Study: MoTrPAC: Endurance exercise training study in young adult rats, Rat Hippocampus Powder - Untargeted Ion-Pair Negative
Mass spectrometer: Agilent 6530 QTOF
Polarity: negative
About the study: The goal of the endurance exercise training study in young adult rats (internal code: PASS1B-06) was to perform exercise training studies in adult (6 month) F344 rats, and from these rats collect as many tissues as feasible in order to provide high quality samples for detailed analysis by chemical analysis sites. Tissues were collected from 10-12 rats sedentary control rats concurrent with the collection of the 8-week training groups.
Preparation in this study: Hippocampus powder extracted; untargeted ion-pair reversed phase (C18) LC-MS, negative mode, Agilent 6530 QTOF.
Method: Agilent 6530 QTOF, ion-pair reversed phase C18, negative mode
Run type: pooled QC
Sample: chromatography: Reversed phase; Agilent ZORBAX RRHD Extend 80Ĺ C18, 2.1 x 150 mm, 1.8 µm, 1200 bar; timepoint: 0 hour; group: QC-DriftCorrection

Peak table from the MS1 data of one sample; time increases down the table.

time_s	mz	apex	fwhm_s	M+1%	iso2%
866	940.014	1.4e3	21	58	-
866	976.028	1.4e3	12	-	-
866	1105.028	1.3e3	14	-	-
866	1002.016	1.3e3	24	-	-
866	997.010	1.3e3	18	-	-
866	1010.030	1.2e3	10	-	-
866	966.009	1.2e3	12	-	-
866	464.125	9.6e2	7	-	-
866	920.008	9.5e2	21	-	-
867	467.098	3.8e3	9	-	-
867	637.051	3.5e3	7	-	-
867	552.074	3.2e3	9	-	-
867	857.998	3.0e3	6	-	-
867	807.002	2.4e3	11	-	-
867	1156.034	1.9e3	21	-	-
867	1100.043	1.8e3	11	-	-
867	1092.023	1.7e3	9	-	-
867	1034.006	1.7e3	38	-	-
867	498.286	1.7e3	17	-	-
867	1018.022	1.4e3	25	-	-
867	787.235	1.3e3	5	-	-
867	648.325	1.3e3	23	-	-
867	1113.029	1.2e3	21	-	-
867	1031.001	1.2e3	11	-	-
867	1006.019	1.2e3	9	-	-
867	926.013	1.0e3	19	-	-
867	1017.006	9.6e2	11	-	-
867	916.009	9.5e2	10	-	-
868	484.267	3.8e3	29	36	-
868	503.372	3.4e3	6	37	-
868	494.320	3.0e3	12	-	-
868	1174.032	2.0e3	23	-	-
868	1072.022	1.7e3	32	-	-
868	978.016	1.5e3	13	51	-
868	1056.032	1.4e3	26	-	-
868	542.302	1.3e3	15	-	-
868	1133.031	1.2e3	5	-	-
868	493.327	1.2e3	7	-	-
868	930.013	1.1e3	17	71	-
868	993.004	1.1e3	14	-	-
869	1170.022	2.1e3	5	-	-
869	1062.014	1.9e3	32	-	-
869	1162.049	1.8e3	19	-	-
869	468.279	1.7e3	22	-	-
869	1102.037	1.7e3	6	-	-
869	1060.015	1.5e3	9	-	-
869	1068.031	1.5e3	37	-	-
869	499.286	1.2e3	9	-	-
869	1146.911	1.1e3	4	-	-
869	798.998	1.1e3	6	-	-
869	632.270	1.1e3	8	-	-
869	938.010	1.0e3	15	-	-
869	528.466	1.0e3	8	-	-
869	584.324	9.7e2	6	-	-
870	1194.046	1.9e3	28	-	-
870	1110.027	1.8e3	30	-	-
870	1020.023	1.6e3	10	-	-
870	469.022	1.4e3	35	-	-
870	1071.025	1.3e3	13	-	-
870	571.844	1.3e3	13	-	-
870	960.026	1.2e3	14	-	-
870	944.011	1.0e3	19	-	-
871	1138.029	1.9e3	22	-	-
871	1186.032	1.8e3	14	-	-
871	1112.034	1.8e3	25	-	-
871	1054.022	1.7e3	19	-	-
871	1109.647	1.4e3	11	88	-
871	1016.009	1.3e3	5	-	-
871	998.020	1.3e3	18	-	-
871	551.313	1.1e3	13	-	-
871	1047.023	1.1e3	15	-	-
871	1000.012	1.1e3	14	-	-
871	962.999	9.7e2	14	-	-
872	1134.033	2.0e3	25	-	-
872	1092.035	1.6e3	9	-	-
872	1014.032	1.5e3	17	-	-
872	1123.021	1.5e3	5	-	-
872	1030.036	1.2e3	14	60	-
872	1095.033	1.2e3	15	-	-
872	972.028	1.2e3	10	-	-
872	1079.030	1.1e3	13	-	-
872	471.998	1.1e3	31	129	-
872	633.277	9.6e2	16	-	-
873	886.025	4.4e3	7	-	-
873	1197.700	4.1e3	9	52	-
873	1112.625	3.6e3	9	41	25
873	1153.676	2.6e3	9	69	-
873	573.306	2.3e3	15	-	-
873	489.356	2.0e3	11	-	-
873	1081.704	1.9e3	18	-	-
873	1182.029	1.7e3	9	-	-
873	1154.031	1.6e3	29	-	-
873	1058.034	1.6e3	11	-	-
873	540.281	1.3e3	6	-	-
873	1169.022	1.2e3	15	-	-
873	986.022	1.2e3	8	-	-
873	546.273	1.1e3	10	-	-
873	390.306	1.1e3	24	-	-
873	892.002	1.1e3	8	-	-
873	1175.046	1.0e3	5	-	-
